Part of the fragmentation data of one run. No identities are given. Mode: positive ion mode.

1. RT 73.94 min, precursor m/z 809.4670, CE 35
    798.501  100
    773.321  34
    733.078  35
    724.697  62
    446.869  18
    376.326  28

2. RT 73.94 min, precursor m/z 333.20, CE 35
    315.956  2
    315.203  100
    310.010  2
    303.102  3
    297.130  2
    291.840  2
    287.252  3
    267.928  2
    249.314  2
    247.182  22

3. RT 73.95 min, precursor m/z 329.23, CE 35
    315.053  3
    312.107  4
    311.099  100
    300.828  2
    293.299  10
    288.028  3
    280.001  3
    269.197  4
    252.904  14
    251.184  3
    229.202  4
    215.189  2
    210.813  2
    198.860  3
    184.887  5
    154.962  2
    136.930  5
    130.828  5

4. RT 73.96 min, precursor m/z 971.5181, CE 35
    836.226  27
    500.982  53
    383.794  100

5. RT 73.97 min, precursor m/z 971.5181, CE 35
    954.692  77
    884.751  89
    796.581  100
    743.572  75
    596.075  62

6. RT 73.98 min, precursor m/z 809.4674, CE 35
    804.575  100
    791.791  40
    581.085  67
    543.425  31

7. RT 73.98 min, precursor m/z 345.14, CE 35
    328.217  5
    327.265  94
    326.242  100
    308.985  15
    308.315  5
    303.270  10
    299.101  9
    296.018  18
    295.168  51
    283.878  5
    281.206  5
    277.071  5
    247.191  6
    231.233  10
    228.158  7
    157.037  4
    145.140  4
    132.847  4

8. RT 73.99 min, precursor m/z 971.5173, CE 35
    953.834  17
    949.202  24
    892.653  16
    792.829  23
    790.083  30
    729.907  100
    715.385  41
    669.158  8
    553.183  14
    518.215  30

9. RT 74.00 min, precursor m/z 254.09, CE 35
    239.985  6
    239.210  17
    238.064  18
    235.186  13
    227.284  6
    226.170  9
    185.216  8
    183.110  10
    182.042  7
    168.097  9
    166.946  5
    166.202  10
    165.012  6
    153.089  13
    152.025  18
    150.936  100
    130.135  11
    128.985  7

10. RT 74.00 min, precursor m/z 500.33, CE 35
    481.890  100
    472.170  10
    458.934  26
    455.653  19
    453.998  11
    451.540  30
    437.408  16
    423.788  8
    410.419  9
    386.903  12
    385.364  22
    380.039  10
    368.993  12
    364.862  16
    354.988  20
    351.895  10
    322.989  8
    306.358  12

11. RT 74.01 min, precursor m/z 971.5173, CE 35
    800.476  57
    756.810  100

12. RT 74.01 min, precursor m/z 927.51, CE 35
    883.586  8
    881.349  7
    809.240  6
    745.035  24
    728.855  53
    727.079  59
    682.583  22
    587.196  6
    582.988  5
    577.574  10
    570.846  21
    424.394  100
    333.199  26
    309.022  12

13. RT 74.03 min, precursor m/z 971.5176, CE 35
    954.415  51
    683.502  79
    595.684  100
    304.860  49

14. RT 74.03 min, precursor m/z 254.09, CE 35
    238.967  17
    237.979  13
    236.209  14
    235.125  25
    233.751  9
    226.287  8
    214.999  6
    206.007  9
    197.084  5
    191.124  5
    184.132  5
    183.160  6
    181.966  11
    168.091  8
    152.057  45
    151.020  100
    128.841  12
    123.037  20

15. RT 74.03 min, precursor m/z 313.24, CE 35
    304.246  2
    295.206  100
    293.216  2
    285.211  1
    281.050  1
    277.119  29
    259.268  4
    253.185  1
    241.216  1
    239.094  2
    227.009  7
    210.898  1
    209.145  2
    206.999  3
    121.066  1

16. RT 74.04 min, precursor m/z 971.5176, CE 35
    941.137  19
    919.949  79
    875.579  59
    801.147  100
    755.016  96
    648.031  16
    300.202  16

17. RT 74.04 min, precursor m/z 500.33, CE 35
    483.468  69
    464.128  12
    458.931  7
    451.461  21
    447.144  17
    429.277  69
    412.332  100
    410.930  12
    388.274  12
    369.266  9
    353.676  34
    278.309  60

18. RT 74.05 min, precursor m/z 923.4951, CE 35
    905.105  2
    873.880  1
    760.827  4
    742.977  23
    725.193  100
    617.336  2
    599.367  26
    585.052  14
    581.361  87
    567.095  69
    549.085  9
    441.185  9
    434.426  2
    423.384  87
    405.335  15
    393.286  2
    365.356  4
    295.229  1

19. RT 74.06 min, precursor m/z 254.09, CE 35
    239.145  15
    238.209  24
    236.300  5
    226.017  17
    225.117  8
    207.201  4
    197.035  10
    186.113  5
    185.016  5
    157.009  4
    155.132  6
    151.988  28
    150.962  100
    145.056  4
    129.034  12

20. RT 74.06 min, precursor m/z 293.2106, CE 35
    275.196  100
    257.269  6
    239.169  1
    235.036  2
    219.103  5
    149.034  2

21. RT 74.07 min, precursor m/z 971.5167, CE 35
    955.475  52
    871.648  36
    775.811  100

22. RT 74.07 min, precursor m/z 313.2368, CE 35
    295.116  100
    280.999  1
    277.293  36
    259.203  3
    241.306  1
    237.140  1
    227.045  10
    209.122  3

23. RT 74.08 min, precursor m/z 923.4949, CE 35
    760.596  3
    743.217  10
    742.605  15
    729.302  3
    725.237  100
    599.256  21
    585.080  4
    583.903  3
    582.109  2
    581.333  81
    567.650  4
    566.953  69
    549.342  7
    508.833  4
    441.211  4
    423.299  98
    421.475  3
    405.363  18

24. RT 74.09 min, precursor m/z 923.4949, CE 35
    887.993  11
    744.149  21
    726.260  100
    725.160  100
    600.412  12
    599.233  28
    582.519  39
    581.462  43
    568.226  21
    567.241  73
    550.149  7
    505.261  12
    424.340  63
    423.330  91
    408.721  11
    406.269  11
    405.419  20
    353.657  7

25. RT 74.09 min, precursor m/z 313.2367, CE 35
    295.115  100
    277.212  35
    259.267  3
    241.266  2
    226.955  14
    225.072  1
    209.211  5
    185.000  1

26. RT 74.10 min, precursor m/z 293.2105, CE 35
    275.180  100
    257.206  6
    250.901  2
    239.133  1
    235.097  1
    205.139  1
    201.131  2
    179.037  1

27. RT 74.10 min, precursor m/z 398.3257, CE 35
    381.228  25
    363.152  14
    340.264  100
    339.039  28
    283.880  37
    270.245  18
    269.184  10
    256.101  16
    242.047  7
    241.183  10
    237.997  22
    227.112  18
    220.199  57
    219.111  6
    168.011  22
    166.132  16
    127.016  18
    122.113  8

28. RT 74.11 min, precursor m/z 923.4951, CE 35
    743.270  23
    725.037  61
    643.009  10
    599.547  37
    581.352  76
    567.068  100
    549.636  16
    488.466  14
    447.339  63
    441.121  23
    423.136  81

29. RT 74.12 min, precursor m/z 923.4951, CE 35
    762.339  4
    761.186  6
    744.107  10
    743.021  27
    726.152  31
    725.115  96
    724.498  4
    600.480  8
    599.430  23
    584.993  20
    582.450  12
    581.309  97
    568.090  34
    567.118  72
    566.448  7
    424.322  16
    423.299  100
    405.465  21

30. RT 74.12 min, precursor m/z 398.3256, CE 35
    381.220  16
    356.371  9
    340.364  100
    339.192  69
    329.107  7
    301.080  10
    296.333  22
    284.234  18
    283.198  10
    270.177  33
    269.100  25
    256.270  39
    220.005  17
    219.276  18
    184.980  20
    181.111  9
    156.946  21
    144.056  16

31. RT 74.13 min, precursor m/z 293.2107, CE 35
    275.274  100
    257.166  5
    251.296  3
    219.200  5
    207.064  1
    197.194  2
    191.039  1
    159.052  2
    136.846  1

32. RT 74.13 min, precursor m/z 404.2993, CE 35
    387.273  28
    386.381  83
    373.121  16
    369.268  4
    366.266  7
    355.205  100
    351.251  37
    348.325  4
    337.281  32
    330.127  6
    311.362  4
    307.974  4
    298.916  5
    265.161  4
    247.139  6
    233.117  7
    229.217  15
    226.981  4

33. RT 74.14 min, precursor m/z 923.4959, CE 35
    761.090  6
    744.294  7
    743.198  11
    742.595  5
    726.255  19
    725.216  100
    599.282  21
    584.934  13
    582.348  20
    581.328  75
    568.141  8
    567.007  62
    549.675  5
    549.006  6
    440.822  4
    424.336  17
    423.288  68
    405.300  9

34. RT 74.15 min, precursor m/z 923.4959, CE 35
    832.512  12
    745.150  13
    727.084  100
    725.946  66
    600.269  12
    587.308  24
    583.375  49
    582.223  34
    568.945  18
    568.221  3
    551.402  11
    538.677  5
    517.460  5
    425.321  24
    424.460  35

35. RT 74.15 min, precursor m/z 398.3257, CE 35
    381.275  19
    340.203  63
    339.266  100
    284.279  13
    283.120  18
    269.075  29
    256.269  17
    255.024  20
    241.212  12
    238.133  23
    237.161  53
    220.251  24
    219.257  30
    213.208  11
    181.126  11
    167.184  11
    156.999  12
    144.028  12

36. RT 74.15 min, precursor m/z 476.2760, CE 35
    458.260  5
    402.270  6
    363.169  3
    351.767  4
    343.088  3
    335.336  100
    210.949  2

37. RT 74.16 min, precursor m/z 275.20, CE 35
    266.108  10
    257.143  100
    233.025  11
    229.258  11
    212.049  16
    211.250  14
    207.211  8
    203.157  14
    201.008  14
    197.018  10
    183.214  8
    173.126  16
    169.129  9
    161.165  23
    159.019  25
    147.074  25
    143.090  12
    118.996  8

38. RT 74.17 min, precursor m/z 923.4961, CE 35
    907.316  15
    863.023  15
    737.166  10
    732.008  21
    727.005  100
    725.414  29
    601.416  11
    599.403  10
    587.594  14
    583.506  55
    582.444  51
    581.412  26
    569.106  16
    567.932  69
    425.395  31
    424.499  26
    423.358  38
    407.401  23

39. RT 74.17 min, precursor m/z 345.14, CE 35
    327.279  92
    326.236  100
    324.311  6
    314.141  4
    313.206  7
    309.265  14
    308.250  4
    304.308  4
    298.210  6
    296.334  5
    295.299  9
    272.342  3
    268.889  4
    227.123  4
    182.981  18
    170.145  3
    165.157  3
    160.119  7

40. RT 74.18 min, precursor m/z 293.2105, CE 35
    283.187  2
    277.308  100
    274.226  3
    272.086  5
    259.215  6
    254.313  3
    235.150  1
    221.141  1
    211.135  3
    193.220  5
    185.174  3
    173.115  1
    165.118  2
    127.128  2

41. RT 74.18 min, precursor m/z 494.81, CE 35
    476.280  6
    471.315  5
    470.512  9
    457.832  1
    453.913  100
    433.143  1
    431.236  2
    425.373  2
    405.396  1
    399.222  3
    394.666  2
    348.972  1
    339.061  2
    312.064  1
    304.338  1
    297.115  1
    127.069  1

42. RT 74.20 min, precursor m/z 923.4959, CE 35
    907.249  49
    888.240  54
    788.461  75
    727.044  91
    726.077  13
    725.008  16
    600.197  14
    599.366  15
    583.302  59
    582.395  17
    581.652  76
    569.290  59
    568.318  18
    550.614  14
    425.415  46
    424.485  83
    423.268  100
    366.674  20

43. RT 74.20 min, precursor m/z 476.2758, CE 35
    458.356  14
    415.420  3
    366.893  1
    335.376  100

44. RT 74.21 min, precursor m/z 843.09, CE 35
    812.780  37
    806.230  52
    730.036  21
    726.925  32
    722.165  40
    686.211  22
    683.743  100
    503.188  41
    469.226  62

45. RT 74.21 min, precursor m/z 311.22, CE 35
    293.170  100
    283.271  4
    275.107  9
    265.209  2
    259.088  1
    257.199  2
    255.129  2
    239.238  2
    237.210  2
    235.147  1
    225.212  1
    208.991  2
    183.113  3
    107.019  3

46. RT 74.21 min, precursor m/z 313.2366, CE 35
    297.087  8
    296.200  100
    281.861  1
    280.090  1
    278.256  54
    268.147  2
    260.056  4
    236.222  2
    230.223  1
    227.757  4
    198.050  4
    184.860  2
    111.065  1

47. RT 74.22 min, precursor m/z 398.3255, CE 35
    339.230  100
    297.105  5
    283.176  30
    269.056  17
    255.054  37
    241.000  38
    237.291  49
    227.170  5
    219.265  32
    214.947  4
    213.247  2
    199.241  11
    177.034  4
    167.114  2
    156.927  8
    153.081  8
    151.059  6
    139.033  3

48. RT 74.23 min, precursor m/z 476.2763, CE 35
    458.195  5
    335.394  100

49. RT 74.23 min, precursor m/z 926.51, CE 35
    891.550  100
    406.627  46

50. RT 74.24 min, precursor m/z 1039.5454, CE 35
    1021.356  40
    885.049  100
    876.660  13
    840.839  9

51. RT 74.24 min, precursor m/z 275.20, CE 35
    257.249  100
    239.122  60
    229.133  10
    211.109  7
    203.176  10
    197.216  24
    188.904  9
    185.072  7
    183.076  21
    173.098  24
    159.141  53
    156.959  11
    155.147  6
    147.059  36
    133.071  12
    131.090  5
    119.054  13
    104.957  7

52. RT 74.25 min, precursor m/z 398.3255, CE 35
    339.235  100
    297.142  13
    283.169  22
    269.175  22
    255.119  23
    241.134  13
    237.174  62
    227.075  10
    219.239  40
    213.061  5
    185.038  6
    177.126  4
    171.089  3
    167.165  4
    157.062  16
    149.189  6
    137.053  3
    135.114  8

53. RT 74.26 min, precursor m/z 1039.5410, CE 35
    1021.420  100
    778.654  31
    638.256  33

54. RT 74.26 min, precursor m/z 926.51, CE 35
    911.031  68
    570.212  22
    568.259  33
    336.237  58
    284.144  100

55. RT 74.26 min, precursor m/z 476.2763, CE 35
    468.330  2
    460.435  2
    459.483  4
    458.768  2
    447.248  2
    418.383  2
    355.417  1
    336.284  100
    335.251  21

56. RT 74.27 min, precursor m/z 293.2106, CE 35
    277.268  100
    259.271  9
    241.152  1
    221.177  1
    211.134  2
    209.115  2
    207.186  2
    193.149  3
    187.200  4
    171.177  3
    163.108  3
    156.852  1
    121.127  2
    111.006  1

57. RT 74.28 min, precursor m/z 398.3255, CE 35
    352.136  4
    339.335  100
    296.184  5
    283.049  24
    269.128  22
    255.062  25
    241.150  16
    237.105  47
    227.127  4
    219.273  37
    185.060  5
    181.077  5
    166.945  10
    163.137  9
    157.033  4
    149.167  6
    137.071  4
    120.834  7

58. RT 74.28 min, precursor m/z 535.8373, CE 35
    518.485  52
    517.223  86
    515.228  26
    503.251  27
    499.195  44
    494.573  100
    489.482  23
    488.881  59
    478.662  17
    447.362  23
    424.196  63
    419.466  21
    381.190  18
    367.448  27
    354.356  17
    334.167  16
    329.230  17
    311.918  19

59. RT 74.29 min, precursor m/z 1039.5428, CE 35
    728.655  87
    727.689  100

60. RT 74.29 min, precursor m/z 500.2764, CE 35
    486.180  2
    483.057  1
    482.292  6
    359.334  100
    293.092  1
    267.325  2

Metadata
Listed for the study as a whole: food metagenome, blank sample
MS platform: LTQ-FT (Thermo Fisher Scientific)
This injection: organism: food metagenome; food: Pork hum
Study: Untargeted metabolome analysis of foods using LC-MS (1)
